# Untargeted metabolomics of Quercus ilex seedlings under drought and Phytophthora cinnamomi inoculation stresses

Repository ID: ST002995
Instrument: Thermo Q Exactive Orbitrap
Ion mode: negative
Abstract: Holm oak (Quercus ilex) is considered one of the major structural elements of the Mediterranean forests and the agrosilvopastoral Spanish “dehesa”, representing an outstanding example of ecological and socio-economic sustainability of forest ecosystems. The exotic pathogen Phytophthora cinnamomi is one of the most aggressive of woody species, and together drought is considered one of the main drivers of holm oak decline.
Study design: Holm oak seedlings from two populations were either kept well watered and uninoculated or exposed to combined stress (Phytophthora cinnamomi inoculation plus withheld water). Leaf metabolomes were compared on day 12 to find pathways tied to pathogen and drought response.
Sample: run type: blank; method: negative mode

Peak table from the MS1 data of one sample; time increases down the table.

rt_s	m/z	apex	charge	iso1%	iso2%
797	328.8634	6.8e5	-	-	-
797	398.8570	6.1e5	-	-	-
797	294.8848	4.4e5	-	-	-
797	198.9593	3.3e5	-	-	-
797	396.8402	2.4e5	-	-	-
797	314.8732	2.4e5	-	-	-
797	328.8527	2.2e5	-	-	-
797	370.8523	2.2e5	-	-	-
797	297.0681	2.1e5	-	-	-
798	146.9658	1.8e6	-	-	-
798	326.8649	1.5e6	-	-	-
798	308.9209	4.8e5	-	-	-
798	328.9680	3.6e5	-	-	-
798	234.9114	3.5e5	-	-	-
798	198.8547	3.3e5	-	-	-
798	148.9567	2.5e5	-	-	-
798	117.9286	2.0e6	-	-	-
798	191.9461	1.7e6	-	-	-
798	309.9009	1.3e6	1	16	-
798	213.9105	1.0e6	-	-	-
798	232.9146	1.0e6	-	-	-
798	194.8595	7.6e5	-	-	-
798	196.8564	7.6e5	-	-	-
798	514.8925	7.1e5	-	-	-
798	118.9259	6.0e5	-	-	-
798	421.9141	3.9e5	-	-	-
798	240.8650	2.7e5	-	-	-
798	200.8902	2.6e5	-	-	-
798	308.8527	2.1e5	-	-	-
798	112.4200	2.8e6	-	-	-
798	240.9334	1.6e6	-	-	-
798	166.9241	1.2e6	-	-	-
798	252.8448	1.1e6	-	-	-
798	243.9174	6.9e5	-	-	-
798	210.9162	4.6e5	-	-	-
798	306.8680	4.2e5	-	-	-
798	314.9522	4.1e5	-	-	-
798	191.8424	3.4e5	-	-	-
798	353.9268	3.1e5	-	-	-
798	265.8996	3.0e5	-	-	-
